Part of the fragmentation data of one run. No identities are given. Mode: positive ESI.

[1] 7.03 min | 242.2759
106.9473	20
142.9485	100
190.9628	30

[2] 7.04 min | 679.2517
122.1033	4
176.9626	4
193.0093	6
235.0180	4
337.0301	4
337.0684	7
337.1034	63
365.0606	5
365.1353	100
366.1414	37
453.2511	5
480.8770	7
617.5075	4
677.4064	19

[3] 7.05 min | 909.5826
87.0439	17
117.0921	5
337.0987	6
374.8228	4
512.2134	6
760.0839	5
807.1394	4
808.6484	5
813.2926	7
875.9086	5
905.6231	7
906.6280	5
907.0476	5
909.5777	100

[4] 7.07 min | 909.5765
117.0888	4
124.9986	3
380.7917	3
404.8494	4
477.7618	3
506.3860	3
805.5259	4
863.5623	11
905.6157	6
906.6246	6
907.1885	3
907.6135	4
907.6744	3
909.5780	100

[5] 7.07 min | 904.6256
87.0444	82
236.8839	39
256.1273	49
277.2112	36
299.1564	41
319.1287	44
416.8076	41
493.8700	39
521.3486	36
539.2285	39
706.9944	51
791.4415	36
805.5262	72
863.5668	100

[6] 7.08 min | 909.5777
173.0215	3
307.8125	3
438.6646	3
498.9079	4
532.7677	4
606.2771	5
652.6305	4
822.4667	4
863.5782	8
864.5807	9
905.6166	7
906.6166	5
906.6779	4
909.5715	100

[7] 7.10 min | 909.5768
168.0814	4
244.8896	5
397.0745	7
558.7495	6
641.1629	5
749.5563	5
813.0786	5
863.5649	5
863.5973	7
864.5646	6
865.5808	6
867.9534	6
905.6315	7
909.5751	100

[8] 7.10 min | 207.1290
83.0612	6
84.0454	4
119.0836	7
124.0855	17
124.8744	8
148.0882	7
149.0906	4
165.0837	5
165.1129	65
166.1000	12
167.0986	5
207.1253	100

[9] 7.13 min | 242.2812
85.1024	9
122.0972	5
142.9453	15
183.0969	3
226.1807	4
242.2844	100

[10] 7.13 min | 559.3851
142.9456	10
164.9197	11
183.0142	7
262.9038	19
337.1071	6
338.1001	6
365.1237	6
441.3380	6
469.0228	6
513.3732	6
527.5552	10
556.4407	10
556.5078	9
559.3807	100

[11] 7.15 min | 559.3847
95.0684	6
129.0600	9
244.9054	6
262.9101	8
282.8977	6
299.0262	8
360.8857	8
379.2983	6
459.9580	7
460.9938	6
517.0243	6
553.2595	8
556.4270	7
559.3843	100

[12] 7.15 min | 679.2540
92.8824	4
123.0302	4
157.0097	4
326.8440	4
337.1047	30
338.1004	10
365.1369	100
366.1527	18
367.1292	4
382.8755	4
387.0054	4
531.1722	4
677.4113	11
677.4737	6

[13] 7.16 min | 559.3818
87.0447	7
117.0904	13
149.0609	7
154.9853	9
164.9297	11
214.8875	6
273.0811	6
337.1105	7
376.8166	8
408.9359	9
499.0477	8
519.2610	8
557.3646	7
559.3770	100

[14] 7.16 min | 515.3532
172.0541	7
198.0132	8
233.1711	10
240.9258	6
283.2672	8
337.1039	7
363.1791	8
398.7888	6
419.2108	7
419.2443	9
453.9657	6
475.2877	6
499.2672	7
515.3522	100

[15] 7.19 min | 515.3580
213.0940	4
261.0748	4
267.0576	7
272.9330	6
284.8516	5
308.8996	5
319.9422	5
337.1037	23
414.7972	4
415.2885	5
420.7780	5
475.2821	4
513.4027	4
515.3558	100

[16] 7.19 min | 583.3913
81.0302	7
85.0991	6
87.0471	8
142.0503	6
186.1232	14
206.1116	6
206.9254	6
244.1490	6
302.7091	7
314.7844	7
337.1027	9
365.1391	12
533.9164	11
583.3922	100

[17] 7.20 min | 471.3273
93.0702	4
99.1156	4
121.0645	6
142.9338	4
142.9470	4
235.9454	4
251.0456	5
363.1677	7
364.1784	4
419.2488	5
423.8758	4
441.2073	5
469.3125	5
471.3277	100

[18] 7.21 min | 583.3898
99.0793	5
117.0998	5
163.0550	4
199.0609	3
233.0798	5
267.1356	4
268.9462	4
273.1816	5
282.2854	7
337.1046	5
384.8053	4
420.8076	4
429.2806	4
583.3901	100

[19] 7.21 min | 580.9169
116.0586	50
157.1003	61
175.1384	72
186.9142	34
197.1161	42
215.1454	100
233.1616	55
273.1987	48
318.9829	39
337.0863	44
480.2941	41
553.4254	36
566.0421	38
580.9082	39

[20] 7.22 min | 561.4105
116.0772	7
117.0898	32
118.0941	7
164.9308	23
175.1376	19
233.1754	13
247.9122	7
262.8984	7
337.0941	9
365.1357	8
367.2430	8
438.7776	8
536.4272	8
559.3809	100

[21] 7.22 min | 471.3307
251.0515	8
271.8832	5
326.1333	5
326.8566	4
339.1098	5
357.0827	6
363.1727	6
371.2671	7
468.5269	4
469.0282	7
469.3049	7
469.5181	4
471.3300	100

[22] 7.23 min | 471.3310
142.9517	6
147.1158	4
164.9294	4
169.0129	4
175.0082	4
183.1130	7
222.8884	5
251.0494	4
262.8964	4
269.0622	4
363.1631	5
404.9057	7
468.8513	6
471.3315	100

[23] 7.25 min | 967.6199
262.1694	7
337.1048	16
341.2037	9
439.0184	9
515.2983	7
542.7230	8
680.8499	8
710.6752	8
921.6313	15
922.0013	8
963.6531	12
963.8994	9
964.6675	13
967.6277	100

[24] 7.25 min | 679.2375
164.9298	6
244.1290	5
290.8972	4
296.8500	4
337.1060	49
337.2572	6
338.1083	12
365.0722	4
365.1360	100
366.0933	5
366.1316	14
476.0984	5
573.3631	5
677.4244	7

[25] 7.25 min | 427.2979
123.1153	4
164.9314	5
184.0123	4
185.0545	4
255.1114	5
309.2711	6
331.0291	4
381.2992	5
414.8268	5
425.2353	6
425.3712	7
427.3005	100

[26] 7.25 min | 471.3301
115.9638	6
166.9868	5
222.8820	5
232.8496	8
273.0909	6
274.8692	7
296.9427	5
363.1789	20
390.8696	5
407.0214	7
409.3391	4
426.0007	6
469.3802	4
471.3296	100

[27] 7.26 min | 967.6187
87.0463	5
164.9308	4
257.0013	4
636.8132	4
768.8585	4
921.5632	5
921.6279	6
922.6039	4
923.6090	9
928.5458	5
962.6755	4
963.6546	12
964.6512	11
967.6141	100

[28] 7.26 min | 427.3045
180.9628	3
203.1198	7
294.8765	5
315.1214	6
340.2830	4
354.3275	5
362.8456	4
366.7779	6
366.8215	4
367.0561	4
409.0911	4
411.2626	4
425.2859	9
427.3010	100

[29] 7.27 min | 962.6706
81.0682	22
87.0424	100
145.0852	23
203.1205	17
222.8854	32
241.1031	18
314.8985	24
318.8583	14
368.8266	16
552.3828	16
610.4268	19
633.3868	19
889.9813	15
901.5124	16

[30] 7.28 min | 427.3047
128.1091	5
210.9772	6
225.0895	5
233.0350	5
245.0774	5
276.8625	5
329.1517	5
372.1459	4
373.2545	4
402.7870	5
425.1428	4
425.2272	7
425.2863	33
427.3013	100

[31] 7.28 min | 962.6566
87.0434	100
212.0851	20
283.1373	20
360.8924	22
545.0643	22
568.1949	23
595.9505	23
631.4388	22
778.0679	22
921.6085	57
921.6570	30
922.6171	29
946.0055	23
962.6690	62

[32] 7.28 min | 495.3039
205.1065	70
231.9675	67
236.0827	51
284.1825	49
294.8441	51
314.8589	100
327.2018	49
381.1711	51
394.8020	47
396.8083	54
417.2180	60
475.3221	79
479.8434	51
493.2105	54

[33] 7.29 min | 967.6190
262.9225	3
341.1898	3
373.9391	3
420.9836	3
713.0862	2
827.5115	3
863.5632	3
864.5677	2
921.6229	5
922.6132	4
963.6808	11
964.6226	4
964.6675	6
967.6201	100

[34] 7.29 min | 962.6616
87.0439	80
136.0464	17
166.0952	16
319.0265	18
337.0964	47
343.1179	14
356.9637	17
382.8667	19
583.6841	17
613.0381	16
640.7034	17
866.0761	16
921.6212	18
962.6689	100

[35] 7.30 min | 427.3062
139.9873	6
149.1340	6
170.9456	5
288.8634	4
312.8255	4
328.3340	4
371.1458	5
371.3378	4
373.7490	5
387.0685	4
425.2849	26
427.2998	100

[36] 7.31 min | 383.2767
84.9619	6
124.9359	8
145.9454	7
163.1068	6
237.9995	5
247.2016	12
254.8602	6
259.2419	7
262.1028	6
266.8807	6
282.8589	6
335.1047	7
336.8603	6
383.2781	100

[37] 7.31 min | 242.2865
85.1032	3
136.9323	3
142.9484	11
190.9582	3
191.0091	3
212.9959	2
224.7550	4
242.2839	100

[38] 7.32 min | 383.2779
80.9511	8
164.9325	4
213.1551	6
242.9048	7
262.9115	4
284.8885	4
301.2805	4
306.8574	4
312.2340	4
355.9135	4
367.3401	4
369.9808	5
381.3287	5
383.2765	100

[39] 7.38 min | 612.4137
101.0950	8
117.0887	9
175.0357	6
215.1427	12
221.1499	6
298.8357	6
302.2015	6
416.7977	7
576.2779	6
576.7029	9
601.8756	7
603.4180	6
609.9280	9
612.4121	100

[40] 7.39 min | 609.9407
81.0317	36
117.0923	100
164.9336	33
235.1331	49
262.9103	51
291.2199	33
337.1104	53
337.8592	44
387.2955	33
399.0836	32
486.9600	49
515.2588	38
583.0432	39
593.7308	39

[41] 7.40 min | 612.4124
115.0720	6
117.0898	14
135.1012	8
141.1649	7
167.9898	6
232.9145	6
252.1734	6
261.1077	7
273.1889	13
289.3557	8
353.2085	9
415.9471	9
609.9274	6
612.4150	100

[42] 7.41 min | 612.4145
117.0898	7
167.0242	4
174.0901	4
244.1673	7
337.1053	5
363.2567	4
369.0552	4
546.3713	4
569.5579	7
601.4177	4
609.8494	6
609.9353	8
610.3732	6
612.4127	100

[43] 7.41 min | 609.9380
81.0295	32
117.0916	69
181.1218	33
186.1252	45
244.1612	31
293.0945	30
315.0967	32
317.8544	33
503.3216	33
601.4429	43
601.9271	33
603.4393	34
607.4368	34
609.9361	100

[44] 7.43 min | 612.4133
117.0910	9
166.1329	6
175.1323	10
186.1273	6
213.0766	6
233.1722	6
234.1642	4
237.9641	6
254.9045	5
313.1868	7
318.9142	7
337.0969	9
609.9443	6
612.4182	100

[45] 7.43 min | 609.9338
117.0890	26
140.0699	24
142.9544	37
244.1524	24
264.8416	27
278.7698	28
337.1158	41
338.1105	38
442.7989	24
586.3976	30
598.9436	25
599.4533	100
601.4236	54
603.8237	45

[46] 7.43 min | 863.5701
99.0778	9
201.9515	9
407.1018	11
440.8602	11
446.8883	10
457.0402	8
470.8963	10
570.7628	9
646.5621	8
817.5665	11
818.5895	11
834.2883	8
859.6091	11
863.5698	100

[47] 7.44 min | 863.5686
107.9681	7
125.1368	9
145.0644	8
164.9299	12
264.2580	7
280.9078	12
337.1108	14
420.9881	8
528.3281	7
815.5045	10
817.5537	10
817.6014	11
859.6306	7
863.5764	100

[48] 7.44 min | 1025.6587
87.0404	5
195.0976	6
260.2390	5
337.1071	10
381.1003	5
382.8762	7
453.3900	5
466.7715	5
636.0023	5
688.8763	6
904.9169	7
922.6107	5
979.6573	8
1025.6567	100

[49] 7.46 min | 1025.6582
121.1041	6
164.9327	5
249.1377	4
267.1005	4
337.1146	7
416.7601	5
630.6562	5
979.6575	7
980.6741	6
981.6754	6
1021.5856	5
1021.7161	13
1022.7104	9
1025.6687	100

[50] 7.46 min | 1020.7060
87.0462	57
133.0841	22
145.0717	26
232.9226	46
298.8447	30
312.8312	23
337.1093	27
455.1452	27
646.2371	27
680.1442	28
703.4636	26
979.6709	48
980.6515	36
1020.7103	100

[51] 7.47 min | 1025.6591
261.1040	3
306.1471	3
337.1124	5
338.1091	3
364.2181	3
458.7099	3
646.9359	3
712.9260	3
979.6693	9
980.6455	5
1021.6860	13
1021.7250	9
1022.7294	7
1025.6581	100

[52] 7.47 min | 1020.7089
87.0413	93
142.9487	38
203.1300	32
347.1361	34
355.2181	37
471.1505	38
482.7223	33
672.5474	36
673.0347	29
732.8737	33
906.6789	33
979.6466	56
980.6548	39
1020.7054	100

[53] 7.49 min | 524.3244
87.0242	7
87.0451	20
140.0471	8
191.1441	7
195.1051	8
229.1430	8
261.0963	8
316.1863	8
319.2136	8
409.2644	8
515.5388	7
521.8544	8
522.5899	21
524.3268	100

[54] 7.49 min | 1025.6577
174.9567	4
228.8944	4
337.1089	7
416.2484	3
460.2628	3
512.7547	3
538.6445	5
827.6815	4
979.6265	5
981.6544	4
1018.0676	4
1021.6954	20
1022.7041	5
1025.6583	100

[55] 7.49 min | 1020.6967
79.0541	23
87.0443	57
217.0772	26
228.1212	25
365.1396	24
425.0988	23
438.5192	25
516.7311	23
518.2975	23
921.6039	30
979.5884	35
979.6612	27
980.6664	35
1020.7039	100

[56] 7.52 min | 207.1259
85.0681	6
105.0444	6
124.0840	5
148.0855	42
149.0583	5
149.0885	8
152.9882	6
165.0707	4
165.1131	79
166.0881	8
166.1175	9
207.1238	100

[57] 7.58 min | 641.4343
101.0946	7
117.0923	46
157.1231	9
180.0876	10
289.1024	8
303.2173	10
311.2908	8
339.0956	17
356.9675	9
372.2346	9
418.0018	9
615.1182	9
638.9564	23
641.4371	100

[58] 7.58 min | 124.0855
83.0605	9
84.0437	4
113.0169	4
116.9700	7
124.0860	100

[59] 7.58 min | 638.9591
101.0685	41
117.0894	75
142.9475	31
179.0948	37
233.1794	90
283.2601	61
337.1071	100
344.8587	41
409.8228	36
487.2138	30
538.7304	30
630.4324	41
637.3779	41
638.9567	54

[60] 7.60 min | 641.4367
117.0916	10
135.1031	4
186.1301	6
244.1700	5
262.2541	4
327.1929	3
546.7866	3
552.1558	3
624.8850	3
631.9522	3
638.6398	3
638.9620	12
639.4636	8
641.4371	100

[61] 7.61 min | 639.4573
81.0323	42
117.0909	100
175.1311	72
179.0420	40
186.1213	33
186.1675	32
227.1310	33
244.1743	52
325.1944	33
429.2818	34
447.8343	42
548.5773	33
553.8286	37
639.4576	38

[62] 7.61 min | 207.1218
83.0606	3
124.0857	9
128.8313	5
147.0630	5
148.0875	22
149.0878	5
165.1127	49
166.1060	10
179.1242	3
207.1241	100

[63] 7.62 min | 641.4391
82.0349	3
117.0923	8
164.9313	3
175.1319	7
218.9300	4
233.1818	5
282.1395	4
337.1024	7
389.2624	5
630.9585	7
638.5768	4
638.9510	9
639.4540	4
641.4398	100

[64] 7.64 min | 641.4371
81.0290	4
117.0896	4
175.1367	7
198.9858	4
215.1463	6
273.1811	7
331.2215	4
337.1065	5
476.1529	5
508.9472	4
542.9259	5
638.9529	11
639.4376	5
641.4354	100

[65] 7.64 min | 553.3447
87.0446	27
163.0780	8
200.1272	18
229.1483	11
236.1021	7
242.2720	7
262.9118	7
287.1765	8
337.1059	20
532.9345	7
550.6282	49
550.8683	9
551.6533	7
553.3467	100

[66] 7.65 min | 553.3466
87.0433	29
142.9488	8
146.0867	6
182.0835	5
229.1416	10
301.2264	6
337.1043	19
338.1096	6
530.3400	8
550.6297	20
550.8813	13
551.3640	17
551.6414	15
553.3508	100

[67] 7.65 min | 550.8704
81.0306	32
87.0433	100
229.1408	15
282.2780	20
297.3353	15
298.3511	15
337.0968	40
409.8734	15
450.1385	15
457.2666	15
527.9943	21
530.2806	21
549.2845	22
550.8743	47

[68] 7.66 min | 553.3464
81.0329	6
87.0430	25
101.0992	6
142.9435	6
200.1248	6
225.0644	6
316.2970	6
337.1086	16
475.2639	7
509.7878	6
530.8329	6
550.6235	24
551.6370	15
553.3488	100

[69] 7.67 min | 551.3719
87.0449	45
157.1185	52
186.1275	49
230.1539	53
251.0390	36
337.0997	79
338.1063	86
376.8830	56
446.8062	38
530.3408	47
530.8656	68
537.7020	60
545.3855	42
551.3686	100

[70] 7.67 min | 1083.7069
164.9254	5
191.1793	6
297.1326	6
341.1611	5
355.2437	4
450.7762	6
587.6470	6
598.9899	6
1037.6887	18
1038.6951	7
1075.8524	6
1079.7499	18
1080.7795	10
1083.7024	100

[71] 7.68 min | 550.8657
87.0442	100
145.0926	43
157.1221	47
162.9938	36
200.1181	75
203.1231	57
227.2003	36
286.7445	33
337.1080	57
348.1016	50
452.8365	38
498.9914	43
528.9141	33
537.0088	49

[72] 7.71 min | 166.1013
84.0426	9
121.9716	10
124.0864	100
125.0910	6
166.0990	30

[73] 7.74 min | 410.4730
149.0608	6
157.0002	9
164.9270	4
174.9952	8
182.9045	4
262.1089	7
284.9059	5
310.8959	11
346.8451	5
353.2923	7
362.2096	5
378.0930	6
381.1090	4
410.4732	100

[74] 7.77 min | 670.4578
118.0950	7
175.1333	5
186.1264	5
204.9362	4
215.1329	4
233.1802	5
338.1146	5
503.2313	5
659.4736	12
660.4752	7
667.9725	12
668.4652	5
668.5977	4
670.4547	100

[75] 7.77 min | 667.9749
117.0908	100
235.1323	29
244.1705	25
248.9692	22
279.2370	24
344.8963	23
353.0802	22
452.7925	22
469.0117	24
657.4992	21
659.9616	25
660.9718	24
665.4342	21
665.6909	25

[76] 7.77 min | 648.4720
117.0893	14
118.0949	3
175.1332	8
233.1774	6
337.1054	100
338.1064	12
548.8902	4

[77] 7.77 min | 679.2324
87.0436	4
203.0926	6
215.1402	5
284.2764	5
313.9208	6
337.1056	76
337.8320	5
338.0995	8
365.1346	100
366.1398	34
367.1348	6
469.0101	5
677.3834	5
677.4280	6

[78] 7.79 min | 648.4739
117.0920	12
118.0931	7
164.9267	3
175.1326	10
233.1722	9
291.2142	7
337.1041	100
338.1077	23

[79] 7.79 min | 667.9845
81.0307	49
117.0911	100
175.1322	49
187.1231	33
244.1605	46
255.1520	41
273.1851	74
291.2161	30
311.3022	37
311.8629	48
337.1086	30
659.4130	48
660.4756	31
665.2961	45

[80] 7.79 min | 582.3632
87.0424	25
101.0692	6
200.1243	23
203.1226	17
298.2773	6
341.1050	6
365.1327	11
377.1558	7
404.7787	7
535.0593	7
579.3378	6
579.8920	21
580.1931	6
582.3647	100

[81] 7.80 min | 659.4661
81.0303	19
117.0910	100
175.1331	40
176.1305	7
215.1436	8
233.1719	15
244.1695	7
261.1037	6
291.2232	9
331.2251	9
337.1013	14
390.2655	7
447.2923	7
505.2870	8

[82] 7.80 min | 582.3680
81.0269	4
87.0437	28
99.0784	5
164.9303	6
169.0883	6
280.0740	5
299.3159	6
328.3842	4
417.2460	4
438.7439	4
562.5729	4
579.8773	4
580.3906	18
582.3689	100

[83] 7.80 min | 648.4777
115.0753	5
117.0909	19
146.1114	4
175.1354	15
233.1742	8
234.1771	4
337.1055	100
338.1078	9

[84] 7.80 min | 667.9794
115.0767	28
117.0898	100
175.1321	56
186.1264	55
215.1435	67
233.1714	41
244.0989	32
244.1678	39
273.1844	34
331.2312	20
527.0238	18
545.3667	18
591.7062	21
667.9787	79

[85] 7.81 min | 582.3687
81.0322	5
87.0439	27
200.1217	4
203.1330	5
217.1818	3
298.1826	4
365.1411	6
397.3562	2
526.0696	2
559.3674	3
560.3776	2
579.9030	5
580.3918	5
582.3668	100

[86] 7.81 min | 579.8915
87.0442	100
117.0902	21
200.1258	18
203.1189	12
229.1398	25
256.1835	15
258.1613	28
283.2672	15
306.3234	13
326.8282	14
337.1196	13
559.3730	18
577.6972	15
579.8873	62

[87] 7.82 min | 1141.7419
87.0452	8
164.9320	6
295.1268	5
337.1012	7
402.8144	6
446.2425	5
446.3654	6
476.2143	6
649.4184	6
1003.5826	6
1095.7317	9
1137.7946	20
1138.7933	9
1141.7444	100

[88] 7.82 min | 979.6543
139.0708	5
233.0701	6
337.1108	7
384.8081	6
494.7280	5
541.7956	6
649.4695	6
678.4666	5
933.6301	10
934.6607	7
953.6863	5
975.6981	16
976.7141	5
979.6620	100

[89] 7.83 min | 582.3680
87.0444	12
145.0884	3
171.0961	3
186.1257	3
200.1213	7
229.1432	3
258.1735	3
291.2257	3
365.1308	7
557.8827	3
559.8558	3
579.8950	8
580.3884	14
582.3669	100

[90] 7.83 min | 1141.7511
87.0412	11
88.0473	8
183.0806	8
337.1105	21
485.2863	6
488.0324	11
604.6890	8
671.1662	7
775.1580	8
821.5854	7
834.4191	6
838.3832	9
1137.8203	7
1141.7446	100

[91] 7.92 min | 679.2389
115.0740	4
175.1328	8
234.1834	4
331.1997	4
337.1046	59
338.1088	14
365.0214	5
365.0626	5
365.1343	100
366.1357	30
367.1410	10
532.9639	4
573.3525	4
677.4042	9

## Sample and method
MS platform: maXis
Run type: blank
Study: Danone fermentation study
Tags: fecal, fermentation, fermented foods
Accession: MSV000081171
